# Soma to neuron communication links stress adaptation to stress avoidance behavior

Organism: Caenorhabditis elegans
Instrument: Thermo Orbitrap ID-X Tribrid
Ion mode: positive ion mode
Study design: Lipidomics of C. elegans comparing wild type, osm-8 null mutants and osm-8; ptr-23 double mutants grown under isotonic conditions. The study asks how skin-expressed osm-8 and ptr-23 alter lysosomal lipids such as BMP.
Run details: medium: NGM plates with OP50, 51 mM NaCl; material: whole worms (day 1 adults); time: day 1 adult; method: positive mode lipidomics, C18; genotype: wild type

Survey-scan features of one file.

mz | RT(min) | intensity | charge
283.175 | 0.65 | 2.2e6 | 1
344.228 | 0.65 | 2.1e6 | 1
388.254 | 0.65 | 1.7e6 | -
300.202 | 0.65 | 1.1e6 | -
284.160 | 0.65 | 1.1e6 | -
308.134 | 0.65 | 9.6e5 | -
327.201 | 0.65 | 9.5e5 | -
432.280 | 0.65 | 9.3e5 | -
291.107 | 0.65 | 8.2e5 | -
476.306 | 0.65 | 6.7e5 | -
520.332 | 0.65 | 4.8e5 | -
377.145 | 0.65 | 3.8e5 | -
818.359 | 0.65 | 3.2e5 | -
564.359 | 0.65 | 3.0e5 | -
284.099 | 0.65 | 2.7e5 | -
328.233 | 0.65 | 2.5e5 | -
288.155 | 0.65 | 2.4e5 | -
269.138 | 0.65 | 1.9e5 | -
426.233 | 0.65 | 1.9e5 | -
460.254 | 0.67 | 2.0e6 | -
416.228 | 0.67 | 1.5e6 | -
399.155 | 0.67 | 1.5e6 | 1
302.196 | 0.67 | 1.2e6 | -
393.209 | 0.67 | 6.9e5 | -
350.181 | 0.67 | 4.9e5 | -
419.145 | 0.67 | 3.2e5 | -
504.280 | 0.67 | 2.8e5 | -
562.321 | 0.67 | 2.4e5 | -
257.197 | 0.67 | 2.3e5 | -
282.097 | 0.67 | 2.2e5 | -
616.384 | 0.70 | 1.8e6 | -
305.157 | 0.70 | 1.6e6 | -
282.227 | 0.70 | 1.6e6 | -
349.183 | 0.70 | 1.4e6 | -
267.243 | 0.70 | 1.3e6 | -
326.253 | 0.70 | 9.3e5 | -
599.369 | 0.70 | 7.8e5 | -
261.131 | 0.70 | 6.8e5 | -
477.380 | 0.70 | 6.3e5 | -
255.243 | 0.70 | 5.8e5 | -
503.320 | 0.70 | 5.3e5 | -
271.238 | 0.70 | 5.1e5 | -
266.232 | 0.70 | 5.0e5 | -
477.309 | 0.70 | 4.9e5 | -
356.269 | 0.70 | 4.3e5 | -
527.312 | 0.70 | 4.1e5 | -
254.223 | 0.70 | 4.0e5 | -
501.295 | 0.70 | 3.4e5 | -
253.227 | 0.70 | 2.9e5 | -
502.299 | 0.70 | 2.4e5 | -
532.347 | 0.70 | 2.1e5 | -
513.296 | 0.72 | 1.7e6 | 1
321.131 | 0.72 | 1.4e6 | -
365.157 | 0.72 | 1.3e6 | -
514.316 | 0.72 | 1.2e6 | 1
630.375 | 0.72 | 8.8e5 | -
409.183 | 0.72 | 8.0e5 | -
602.369 | 0.72 | 7.2e5 | -
541.327 | 0.72 | 6.5e5 | 1
314.196 | 0.72 | 5.7e5 | -
453.209 | 0.72 | 4.9e5 | -
439.199 | 0.72 | 4.4e5 | -
293.173 | 0.72 | 2.3e5 | -
252.132 | 0.75 | 2.0e6 | -
280.163 | 0.75 | 1.4e6 | -
268.106 | 0.75 | 1.3e6 | -
270.204 | 0.75 | 9.0e5 | -
277.105 | 0.75 | 6.2e5 | -
294.178 | 0.75 | 4.9e5 | -
328.212 | 0.75 | 3.8e5 | -
385.343 | 0.75 | 3.2e5 | -
274.201 | 0.75 | 2.7e5 | -
339.120 | 0.75 | 2.3e5 | -
289.162 | 0.77 | 2.6e6 | 1
272.197 | 0.77 | 1.4e6 | -
329.063 | 0.77 | 1.2e6 | -
313.089 | 0.77 | 1.2e6 | -
585.374 | 0.77 | 1.0e6 | -
272.258 | 0.77 | 9.0e5 | -
267.180 | 0.77 | 8.5e5 | -
265.196 | 0.77 | 4.1e5 | -
258.243 | 0.77 | 3.8e5 | -
666.336 | 0.77 | 3.3e5 | -
285.253 | 0.77 | 3.3e5 | -
710.362 | 0.77 | 3.2e5 | -
258.170 | 0.77 | 3.0e5 | -
295.238 | 0.77 | 3.0e5 | -
286.177 | 0.77 | 2.9e5 | -
482.236 | 0.77 | 2.8e5 | -
539.314 | 0.77 | 2.7e5 | -
265.227 | 0.77 | 2.2e5 | -
362.759 | 0.80 | 1.6e6 | 2
529.385 | 0.80 | 1.3e6 | 1
260.222 | 0.80 | 1.2e6 | -
317.210 | 0.80 | 1.2e6 | -
270.243 | 0.80 | 1.1e6 | -
314.232 | 0.80 | 1.1e6 | 1
300.217 | 0.80 | 9.5e5 | -
724.510 | 0.80 | 7.9e5 | 1
308.134 | 0.80 | 7.7e5 | -
427.186 | 0.80 | 7.0e5 | -
268.212 | 0.80 | 5.3e5 | -
386.290 | 0.80 | 5.2e5 | -
461.258 | 0.80 | 4.4e5 | -
281.222 | 0.80 | 3.4e5 | -
315.204 | 0.80 | 3.3e5 | -
283.238 | 0.80 | 2.4e5 | -
299.269 | 0.80 | 2.0e5 | -
393.250 | 0.82 | 2.5e6 | 1
273.167 | 0.82 | 1.2e6 | -
629.400 | 0.82 | 1.1e6 | -
362.254 | 0.82 | 8.3e5 | -
278.185 | 0.82 | 5.7e5 | 2
256.227 | 0.82 | 5.2e5 | -
372.274 | 0.82 | 5.0e5 | -
322.212 | 0.82 | 4.9e5 | -
298.201 | 0.82 | 4.6e5 | -
289.141 | 0.82 | 4.4e5 | -
386.254 | 0.82 | 4.2e5 | -
284.258 | 0.82 | 3.8e5 | -
259.201 | 0.82 | 3.1e5 | -
631.378 | 0.82 | 3.0e5 | -
288.217 | 0.82 | 2.8e5 | -
274.238 | 0.82 | 2.8e5 | -
604.407 | 0.82 | 2.7e5 | -
342.227 | 0.82 | 2.6e5 | -
618.422 | 0.82 | 2.2e5 | -
290.196 | 0.82 | 2.1e5 | -
399.155 | 0.85 | 1.4e6 | -
258.206 | 0.85 | 1.1e6 | 1
643.416 | 0.85 | 1.1e6 | 1
302.232 | 0.85 | 5.8e5 | -
610.381 | 0.85 | 4.8e5 | -
385.177 | 0.85 | 4.0e5 | -
256.191 | 0.85 | 4.0e5 | -
297.142 | 0.85 | 3.9e5 | -
260.185 | 0.85 | 2.6e5 | -
638.390 | 0.85 | 2.5e5 | -
268.263 | 0.85 | 2.3e5 | -
675.444 | 0.85 | 2.1e5 | -
474.269 | 0.87 | 2.3e6 | 1
252.217 | 0.87 | 1.1e6 | -
406.785 | 0.87 | 5.4e5 | 2
347.248 | 0.87 | 5.1e5 | -
661.348 | 0.87 | 4.4e5 | -
256.209 | 0.87 | 4.3e5 | -
372.220 | 0.87 | 4.0e5 | 2
286.238 | 0.87 | 3.8e5 | -
812.563 | 0.87 | 2.5e5 | 1
330.191 | 0.87 | 2.2e5 | -
460.289 | 0.87 | 2.2e5 | -
743.432 | 0.90 | 7.2e5 | 1
328.248 | 0.90 | 6.3e5 | -
269.175 | 0.90 | 4.8e5 | -
250.118 | 0.90 | 4.1e5 | -
306.206 | 0.90 | 3.3e5 | -
362.181 | 0.90 | 3.3e5 | -
279.195 | 0.90 | 2.9e5 | -
508.266 | 0.90 | 2.8e5 | -
266.211 | 0.90 | 2.6e5 | -
289.248 | 0.90 | 2.4e5 | -
311.185 | 0.90 | 2.2e5 | -
270.279 | 0.90 | 1.9e5 | -
330.227 | 0.93 | 2.1e6 | 1
511.410 | 0.93 | 1.5e6 | 1
272.222 | 0.93 | 6.0e5 | -
409.281 | 0.93 | 4.7e5 | -
267.195 | 0.93 | 4.4e5 | -
293.211 | 0.93 | 3.6e5 | -
250.180 | 0.93 | 3.6e5 | -
281.175 | 0.93 | 2.7e5 | -
311.222 | 0.93 | 2.7e5 | -
285.170 | 0.93 | 2.6e5 | -
284.222 | 0.93 | 2.4e5 | -
276.159 | 0.93 | 2.2e5 | -
343.281 | 0.93 | 2.1e5 | -
316.238 | 0.95 | 8.3e5 | 1
434.780 | 0.95 | 7.0e5 | 2
634.294 | 0.95 | 6.2e5 | 1
288.253 | 0.95 | 6.1e5 | 1
316.248 | 0.95 | 5.1e5 | -
255.159 | 0.95 | 4.7e5 | -
730.442 | 0.95 | 4.7e5 | -
598.373 | 0.95 | 4.3e5 | -
379.270 | 0.95 | 4.1e5 | -
271.190 | 0.95 | 3.3e5 | -
341.196 | 0.95 | 3.1e5 | -
299.185 | 0.95 | 3.0e5 | -
337.237 | 0.95 | 3.0e5 | -
868.552 | 0.95 | 2.7e5 | 1
309.206 | 0.95 | 2.7e5 | -
304.175 | 0.95 | 2.6e5 | -
257.175 | 0.95 | 2.4e5 | -
298.237 | 0.95 | 2.3e5 | -
339.216 | 0.95 | 2.3e5 | -
372.311 | 0.95 | 2.2e5 | -
358.295 | 0.95 | 2.2e5 | -
370.259 | 0.95 | 2.2e5 | -
605.286 | 0.98 | 9.7e5 | 1
270.243 | 0.98 | 7.7e5 | -
